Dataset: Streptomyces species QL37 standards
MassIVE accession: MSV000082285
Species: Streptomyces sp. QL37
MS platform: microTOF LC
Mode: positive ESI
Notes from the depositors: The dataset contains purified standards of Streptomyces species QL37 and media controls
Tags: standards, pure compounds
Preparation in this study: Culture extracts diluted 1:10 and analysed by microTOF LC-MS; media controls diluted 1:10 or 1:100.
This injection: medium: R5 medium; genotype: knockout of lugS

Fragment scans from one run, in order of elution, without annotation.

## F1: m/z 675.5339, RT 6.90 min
137.0659(5.3%), 183.0714(4.6%), 419.2932(6.5%), 431.2944(7.1%), 433.3030(36.4%), 434.3082(7.2%), 533.4518(5.4%), 534.4637(2.4%), 673.5160(17.4%), 675.5321(100.0%)

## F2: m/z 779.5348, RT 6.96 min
101.0748(2.4%), 475.8060(2.4%), 621.4218(2.3%), 736.7247(2.8%), 775.8887(2.7%), 776.5217(2.8%), 776.7288(4.1%), 776.9197(4.2%), 777.5238(4.4%), 779.5328(100.0%)

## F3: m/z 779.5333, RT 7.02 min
115.0811(8.0%), 243.1727(12.3%), 273.1961(11.6%), 666.4547(8.7%), 707.4449(8.1%), 775.6645(9.3%), 776.2905(9.5%), 776.7750(9.5%), 776.9380(15.0%), 779.5327(100.0%)

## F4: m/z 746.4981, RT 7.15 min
383.1427(17.1%), 439.2051(29.9%), 440.2110(10.6%), 495.2699(100.0%), 496.2762(36.7%), 551.3337(81.2%), 552.3342(47.1%), 607.3948(35.9%), 608.3961(23.8%), 663.4680(6.9%)

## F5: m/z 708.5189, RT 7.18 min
383.1422(9.8%), 439.2030(23.5%), 495.2671(100.0%), 496.2733(25.5%), 551.3333(81.1%), 552.3355(37.8%), 553.3430(7.4%), 607.3964(34.9%), 608.3998(14.8%), 663.4589(12.5%)

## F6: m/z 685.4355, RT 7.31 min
373.2860(16.5%), 443.3273(12.0%), 615.5086(33.3%), 616.5032(11.6%), 673.6641(7.4%), 681.6838(8.9%), 681.9634(8.1%), 682.4584(9.5%), 682.6901(12.9%), 685.4388(100.0%)

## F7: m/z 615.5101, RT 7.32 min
373.2831(44.6%), 374.2899(8.3%), 375.2885(2.3%), 387.2978(7.1%), 388.2993(2.5%), 615.5067(100.0%)

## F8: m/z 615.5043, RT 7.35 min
359.2719(2.0%), 373.2811(41.4%), 374.2847(6.6%), 375.2868(3.1%), 387.2988(9.1%), 388.3047(2.7%), 615.5049(100.0%)

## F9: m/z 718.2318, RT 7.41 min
209.8247(4.7%), 391.2343(5.5%), 435.2958(6.1%), 447.2958(5.0%), 512.6697(5.8%), 552.3425(4.6%), 651.4041(4.9%), 704.2592(4.5%), 707.2222(5.5%), 718.2314(100.0%)

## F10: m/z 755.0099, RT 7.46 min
344.2198(4.9%), 576.3727(5.2%), 621.4323(5.2%), 718.4739(8.9%), 723.4929(6.2%), 751.2054(5.0%), 751.5018(5.7%), 753.1568(6.7%), 753.2964(4.7%), 755.0168(100.0%)

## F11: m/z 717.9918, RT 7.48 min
186.1263(8.8%), 297.2044(8.4%), 489.2892(6.3%), 540.3540(8.0%), 555.3521(5.7%), 621.4235(6.5%), 700.0609(7.8%), 714.4930(8.0%), 716.0780(7.5%), 717.9847(100.0%)

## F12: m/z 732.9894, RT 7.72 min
363.8684(5.8%), 454.9503(7.1%), 655.1628(5.8%), 697.2028(5.8%), 719.7642(6.0%), 728.9817(6.4%), 730.3320(6.6%), 731.2830(6.0%), 731.4717(6.1%), 732.9846(100.0%)

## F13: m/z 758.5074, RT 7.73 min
446.2783(3.3%), 563.3755(3.3%), 575.3866(3.2%), 611.4006(4.2%), 693.4915(3.4%), 743.3275(5.0%), 755.5061(6.5%), 756.4954(17.2%), 756.9869(18.5%), 758.5029(100.0%)

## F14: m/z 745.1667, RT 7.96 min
496.3473(5.4%), 678.9468(6.0%), 709.3927(6.4%), 733.5073(5.1%), 740.8442(5.4%), 741.3398(5.1%), 741.4940(5.2%), 741.6679(7.4%), 743.5090(8.7%), 745.1735(100.0%)

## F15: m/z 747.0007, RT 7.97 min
677.4172(5.2%), 709.3766(45.5%), 710.3872(9.0%), 730.4829(4.4%), 743.4937(9.5%), 744.1652(9.0%), 744.6561(7.5%), 744.8407(92.5%), 745.1776(100.0%), 746.9977(78.1%)

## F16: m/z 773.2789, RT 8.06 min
424.2785(7.1%), 577.8874(5.6%), 650.4347(5.6%), 736.2366(8.2%), 751.0007(4.7%), 770.5121(4.6%), 770.7682(4.6%), 770.9242(5.4%), 771.3290(12.7%), 773.2756(100.0%)

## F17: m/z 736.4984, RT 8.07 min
291.8553(5.2%), 321.2047(5.2%), 504.3363(5.8%), 703.6705(4.8%), 732.7718(5.1%), 732.8936(10.6%), 733.4980(6.3%), 733.6685(8.5%), 733.9884(8.6%), 736.4953(100.0%)

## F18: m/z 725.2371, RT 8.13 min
416.9840(4.2%), 511.3441(4.4%), 628.9437(4.3%), 685.4338(16.8%), 686.4340(16.8%), 721.7209(6.3%), 722.6801(6.2%), 722.9731(7.1%), 723.4996(4.1%), 725.2419(100.0%)

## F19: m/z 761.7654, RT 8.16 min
577.3462(2.3%), 613.9100(2.6%), 725.2303(3.8%), 731.0695(2.9%), 757.0112(2.1%), 757.4692(2.1%), 757.9998(2.9%), 758.3242(2.3%), 758.4933(2.9%), 761.7601(100.0%)

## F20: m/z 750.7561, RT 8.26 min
495.3135(3.7%), 619.4028(3.8%), 653.5631(4.0%), 736.4767(3.4%), 747.4903(5.9%), 748.0079(3.8%), 748.4907(4.6%), 748.7090(3.4%), 748.8986(4.5%), 750.7576(100.0%)

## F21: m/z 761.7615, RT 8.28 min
695.5294(16.3%), 696.5054(10.0%), 738.5074(6.0%), 750.7159(6.0%), 758.2250(6.3%), 758.9238(7.6%), 759.5075(12.6%), 759.9343(7.3%), 760.0763(15.4%), 761.7585(100.0%)

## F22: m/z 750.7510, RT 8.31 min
373.7335(2.7%), 585.3979(3.9%), 642.9211(4.3%), 723.4524(2.6%), 746.9857(2.7%), 747.4840(5.5%), 747.9226(2.6%), 748.3374(4.5%), 748.4882(5.8%), 750.7562(100.0%)

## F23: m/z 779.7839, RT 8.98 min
417.2567(3.5%), 482.3200(2.8%), 540.8798(2.9%), 649.4431(3.7%), 763.1038(5.4%), 777.3575(6.2%), 777.5317(4.5%), 777.6882(7.2%), 778.0106(4.1%), 779.7854(100.0%)

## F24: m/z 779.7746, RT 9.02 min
505.3367(3.7%), 753.5091(3.4%), 776.1220(3.0%), 776.3510(3.0%), 777.1047(4.2%), 777.3478(4.2%), 777.5231(4.9%), 777.6707(5.2%), 778.0769(3.5%), 779.7749(100.0%)

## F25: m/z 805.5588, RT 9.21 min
707.4706(3.3%), 802.5580(4.4%), 802.7361(5.2%), 802.9521(13.3%), 803.1554(16.0%), 803.3600(11.8%), 803.5563(11.1%), 803.7483(9.1%), 803.9473(4.5%), 805.5614(100.0%)
